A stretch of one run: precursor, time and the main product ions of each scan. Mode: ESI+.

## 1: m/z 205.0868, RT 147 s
81.069 342
91.053 238
100.970 181
100.992 290
105.034 311
107.084 238
115.960 212
119.089 228
123.085 202
123.119 223
125.034 300
128.948 295
135.122 217
143.012 331
149.099 311
151.074 243
152.057 290
158.026 285
158.996 171
161.062 559
168.114 228
174.068 290
176.075 290
177.072 269
179.069 331
180.955 254
181.075 248
182.105 279
183.076 999
187.099 311
188.075 217
189.041 191
189.138 223
197.078 393
199.056 243

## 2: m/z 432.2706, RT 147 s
86.096 632
89.065 775
131.078 489
133.086 938
135.066 459
147.043 754
151.030 581
161.018 489
169.960 489
177.112 581
185.017 571
194.139 724
202.972 520
205.070 540
209.075 632
215.109 510
225.067 520
235.077 693
243.053 530
251.130 928
284.126 500
299.092 540
308.122 704
314.118 693
347.004 520
347.045 510
360.109 489
372.096 601
385.002 510
388.203 469
407.314 500
411.159 489
415.178 540
415.250 815
416.255 999
417.254 581

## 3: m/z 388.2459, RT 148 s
89.059 367
95.086 67
97.065 89
99.040 132
109.095 72
113.057 66
123.079 73
133.087 355
142.942 98
145.054 74
147.045 71
149.094 66
163.117 66
164.108 83
165.142 73
177.112 168
179.149 74
207.065 181
207.137 446
208.139 133
221.141 66
225.040 71
226.044 77
254.161 77
269.037 120
276.035 68
298.098 76
301.116 90
323.205 79
329.064 68
347.059 92
357.206 67
357.691 76
363.067 68
371.227 999
372.233 186

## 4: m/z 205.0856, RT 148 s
93.077 61
101.024 30
109.072 50
117.045 72
118.941 48
123.081 48
131.044 42
135.048 44
141.091 51
142.094 58
145.015 56
148.058 65
151.076 43
152.055 74
158.004 51
161.065 60
165.905 48
173.071 65
174.073 53
179.000 33
183.016 40
183.074 273
185.087 55
188.072 39
189.044 41
191.084 81
193.070 44
197.016 47
203.057 59
205.089 999

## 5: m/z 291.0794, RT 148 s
114.086 222
123.044 280
129.106 209
139.038 999
153.089 154
161.058 150
165.052 240
171.056 280
175.104 219
176.033 215
176.054 222
181.131 198
186.974 127
193.133 147
194.996 181
206.074 161
207.093 171
210.131 130
230.984 226
240.990 178
245.098 140
248.080 198
249.072 304
250.071 257
250.997 144
253.045 133
254.075 243
264.943 130
267.059 175
272.068 212
272.160 130
273.072 209
275.133 178
280.107 219
285.062 130
289.146 144

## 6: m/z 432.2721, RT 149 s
95.060 140
95.085 164
109.949 197
116.074 131
123.050 185
131.028 134
132.832 137
133.084 170
134.096 140
140.042 225
177.110 131
178.109 167
185.168 194
193.130 182
202.088 137
205.096 210
206.952 155
207.067 161
209.085 210
242.116 161
269.135 152
273.090 137
278.049 134
297.037 134
320.114 170
332.125 164
341.104 185
371.121 161
389.112 182
393.206 173
395.229 155
405.892 179
413.182 155
415.253 999
416.240 222
429.098 134

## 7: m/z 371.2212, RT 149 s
87.043 62
88.045 46
89.058 459
95.048 47
107.071 47
128.157 41
132.101 42
132.857 47
133.085 999
134.089 75
135.095 40
153.069 42
165.821 42
177.112 464
178.115 99
180.042 40
187.036 42
195.038 48
199.037 42
221.139 171
222.141 73
225.159 44
233.070 43
235.027 46
239.147 112
239.158 64
265.163 111
273.077 41
281.004 44
283.176 86
297.095 41
307.692 49
309.189 63
318.065 83
327.199 161
369.091 45

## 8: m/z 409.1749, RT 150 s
107.086 838
110.072 956
117.073 735
123.083 852
151.037 779
153.057 823
165.063 882
169.120 867
172.983 867
174.081 808
175.025 764
177.056 882
183.103 823
187.132 720
199.109 808
203.134 897
210.130 720
219.023 720
227.125 764
241.027 749
243.055 838
247.121 794
250.061 823
251.123 735
280.170 735
281.187 838
294.094 764
298.115 823
333.058 823
333.269 999
365.042 926
375.254 794
387.951 735
392.468 999
403.074 926
407.183 720

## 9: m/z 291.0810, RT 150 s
100.046 229
117.957 275
119.047 206
123.045 527
139.039 894
140.036 298
145.054 289
146.043 284
165.057 467
166.054 403
169.050 302
173.011 211
173.108 211
178.018 280
179.073 302
181.045 234
185.014 247
196.090 234
207.058 362
209.117 247
211.249 247
216.061 293
217.165 234
221.086 261
230.854 211
231.059 275
245.026 298
249.075 394
257.161 266
263.132 312
267.023 316
271.120 234
273.103 243
289.071 289
289.157 247
291.083 999

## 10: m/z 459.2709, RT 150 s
89.059 879
133.085 999
133.956 252
147.084 225
151.030 225
161.098 225
177.069 265
177.108 694
183.081 239
193.067 239
215.000 248
217.133 362
221.132 424
233.068 230
239.078 323
239.134 230
243.080 274
272.052 323
281.077 261
281.147 252
292.094 279
308.118 252
331.161 270
339.118 283
346.040 225
348.239 270
355.124 292
371.244 270
393.210 429
405.209 248
410.186 270
415.263 283
419.252 234
424.079 225
443.220 296
457.113 243

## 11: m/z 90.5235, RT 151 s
88.022 999
88.522 552

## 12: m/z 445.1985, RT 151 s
97.032 93
109.064 69
111.043 61
119.084 65
131.090 68
145.097 128
147.082 60
167.102 66
172.085 66
175.079 126
175.107 66
184.087 66
187.108 178
189.087 96
189.133 60
193.087 95
199.106 195
203.066 60
215.129 67
217.124 111
220.962 77
229.113 88
233.143 64
247.134 99
248.133 60
255.124 62
259.089 65
265.144 999
266.144 266
303.060 63
354.113 87
355.118 78
357.202 68
384.170 71
416.998 67
419.053 65

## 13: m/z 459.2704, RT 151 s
87.042 256
89.059 752
130.046 218
132.051 222
133.086 999
134.086 235
155.068 206
165.053 248
177.113 927
195.116 256
209.008 252
209.091 248
215.132 227
229.079 214
244.077 222
247.131 210
248.039 252
249.115 214
256.100 227
265.076 210
266.036 218
267.118 214
270.138 222
279.089 273
280.188 298
291.140 210
308.129 336
325.654 260
333.135 235
340.102 235
383.219 231
390.205 210
397.258 235
408.077 235
415.262 277
457.210 227

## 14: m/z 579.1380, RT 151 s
127.037 983
139.036 492
167.033 452
173.059 436
193.128 404
210.140 999
231.066 476
235.086 396
238.091 452
247.065 452
255.021 444
259.059 444
263.090 500
267.108 468
271.057 674
275.061 404
277.098 412
281.108 396
281.136 825
289.069 634
291.091 864
317.212 507
323.144 611
326.183 396
337.111 603
363.068 396
376.964 404
384.151 468
411.118 801
427.100 793
431.174 444
434.134 468
509.130 412
526.255 436
557.135 492
561.163 428

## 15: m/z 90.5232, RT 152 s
79.018 829
87.980 122
88.022 999
88.122 170

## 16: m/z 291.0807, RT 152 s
81.113 146
111.012 127
111.043 129
121.023 122
121.066 109
123.044 999
124.041 275
136.055 142
139.037 952
140.040 107
147.044 246
151.040 120
158.069 127
161.057 115
165.053 346
166.062 182
179.070 115
195.110 135
197.100 153
207.065 111
211.148 111
228.059 144
231.065 120
232.119 113
245.086 120
252.070 120
258.180 155
259.070 146
266.078 127
271.071 144
272.180 151
273.076 129
273.136 120
274.078 195
275.120 158
289.153 213

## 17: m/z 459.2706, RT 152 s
89.060 190
110.919 173
133.086 859
143.104 194
145.063 187
150.099 207
159.006 217
175.094 384
177.115 999
193.081 190
194.113 177
197.125 258
200.076 166
221.138 367
223.148 166
225.045 207
233.048 197
247.131 173
250.118 214
256.013 187
265.160 200
267.043 173
276.114 207
297.174 200
309.013 173
313.062 221
339.103 200
371.228 180
373.063 214
380.077 180
415.227 183
415.262 241
415.349 241
429.225 177
435.748 200
439.274 194

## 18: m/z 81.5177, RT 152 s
79.016 999

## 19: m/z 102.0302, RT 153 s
79.017 383
80.086 47
82.023 149
88.023 999
88.085 79
91.026 136
97.031 196
100.033 305

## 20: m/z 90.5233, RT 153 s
79.016 999
85.524 180
85.575 54
88.022 932
90.526 212

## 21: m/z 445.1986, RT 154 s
95.050 38
108.087 35
111.041 34
119.087 47
123.081 34
127.038 38
139.081 34
141.859 37
145.061 33
147.079 38
152.071 35
159.078 48
173.061 35
173.132 38
175.077 52
176.072 33
185.141 35
187.130 34
189.091 108
190.102 44
193.087 116
199.111 78
207.070 40
207.097 34
211.111 47
212.022 34
229.123 52
233.073 42
247.133 129
248.135 71
265.142 999
266.146 141
267.145 43
271.045 34
375.146 34
433.657 43

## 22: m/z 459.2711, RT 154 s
87.044 308
89.059 502
133.086 849
149.138 247
167.112 308
175.083 238
177.112 938
185.082 255
187.156 277
194.097 299
215.143 233
221.141 999
222.144 238
223.802 229
231.011 238
239.150 251
240.169 242
244.071 233
248.048 247
251.048 238
266.175 260
293.143 247
297.147 251
303.122 255
306.116 251
309.079 286
335.208 247
371.226 229
382.128 418
384.134 229
389.116 251
396.056 277
398.071 233
415.256 480
416.217 233
457.151 445

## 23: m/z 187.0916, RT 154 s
81.068 261
84.081 360
93.071 335
105.069 416
112.877 217
113.059 248
115.960 211
119.972 391
123.077 999
124.087 298
126.955 298
128.954 341
129.973 310
141.095 118
142.966 254
145.925 267
145.956 236
151.077 298
159.104 428
163.049 348
163.113 285
163.942 360
164.060 329
165.053 509
169.085 677
170.989 217
171.099 292
171.220 118
180.064 354
182.954 248
183.019 211

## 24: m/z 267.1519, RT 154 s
116.067 158
121.042 122
125.056 204
129.092 186
139.146 152
143.960 113
145.097 140
148.058 231
155.043 155
155.145 158
167.074 122
169.084 125
181.053 219
185.133 143
187.121 146
191.095 122
197.033 113
199.067 140
206.094 149
206.131 189
206.872 119
209.074 137
213.168 158
217.030 152
219.108 134
223.109 131
225.102 110
235.064 158
235.098 195
238.110 177
245.151 113
249.077 149
249.113 195
250.137 140
251.124 195
267.153 999

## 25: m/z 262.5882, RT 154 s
86.094 276
95.052 355
95.083 392
98.972 300
111.047 264
123.078 380
127.020 441
128.968 288
139.048 313
158.109 282
159.081 282
159.114 264
162.889 325
170.118 276
173.097 343
173.129 368
182.995 319
189.122 411
196.997 288
202.105 380
203.068 319
205.124 355
209.030 276
210.148 306
213.090 319
227.071 429
238.100 337
239.069 270
242.088 276
243.119 319
251.084 999
252.089 368
253.086 472
260.088 435
261.034 270
261.076 276

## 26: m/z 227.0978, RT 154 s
99.042 393
99.967 520
109.064 373
109.101 466
111.077 366
116.972 373
117.038 353
119.049 373
121.112 406
127.076 346
135.045 420
139.991 413
141.097 446
143.967 440
144.959 393
149.059 373
153.089 453
155.069 373
161.065 453
162.004 420
163.940 353
167.074 999
168.130 366
177.055 366
178.055 820
182.158 360
183.077 393
186.968 353
188.075 480
192.045 386
193.122 400
203.057 346
205.092 373
206.031 346
209.074 386
215.038 433

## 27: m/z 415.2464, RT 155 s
87.049 70
89.060 547
91.082 55
131.068 92
132.880 76
133.086 999
134.088 75
135.103 54
142.045 57
145.054 56
146.062 55
172.089 65
175.110 108
177.112 435
184.055 55
195.123 137
201.006 61
210.117 67
214.986 61
221.139 262
227.093 56
234.089 60
257.125 65
265.165 148
283.176 78
291.085 54
300.150 59
309.187 109
331.111 63
342.083 57
358.098 62
370.153 60
370.217 55
371.228 106
373.222 53
410.751 64

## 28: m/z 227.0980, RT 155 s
93.071 170
105.067 160
115.040 191
116.965 187
117.981 215
121.104 160
123.052 194
132.092 201
141.976 204
149.131 160
150.105 239
151.074 177
152.121 259
161.061 375
163.057 222
165.068 208
167.038 170
167.066 279
169.078 181
173.030 198
181.117 218
181.957 194
183.022 204
183.080 845
184.985 174
185.108 191
186.982 174
189.045 331
192.142 177
195.063 167
203.029 225
205.091 999
206.029 198
207.067 191
209.086 177
209.148 266

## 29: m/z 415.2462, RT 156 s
87.047 66
89.060 384
90.062 57
131.067 64
132.069 35
132.097 42
133.085 999
134.091 42
144.082 38
161.116 60
171.179 35
175.094 78
177.113 560
178.115 84
178.141 38
211.085 38
221.139 223
240.160 41
249.116 40
264.160 38
265.165 112
283.170 43
283.194 35
284.179 39
288.085 36
295.096 38
301.112 37
309.192 75
310.193 35
327.202 113
353.239 43
371.224 143
392.197 55
393.056 38
413.209 62
413.655 40

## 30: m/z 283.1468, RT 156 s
105.069 120
109.101 166
127.045 135
145.047 117
148.985 124
157.159 140
170.066 175
174.037 129
177.165 122
182.056 113
189.086 144
190.092 171
207.059 129
214.082 153
218.081 113
219.102 115
222.011 117
224.103 148
227.075 137
227.126 135
229.095 173
237.116 164
238.080 120
242.030 117
248.924 115
251.081 366
252.096 122
254.999 133
260.096 246
263.096 137
265.136 133
275.054 115
279.036 115
279.073 144
281.141 177
283.150 999

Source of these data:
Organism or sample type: Homo sapiens
Instrument: maXis
Study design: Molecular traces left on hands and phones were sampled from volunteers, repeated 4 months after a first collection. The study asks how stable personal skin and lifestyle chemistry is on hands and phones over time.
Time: 4 months after first collection (Time2)
Method: maXis Impact, ESI positive
Material: hand skin swab
Extract: ethanol-water (1:1)
Project: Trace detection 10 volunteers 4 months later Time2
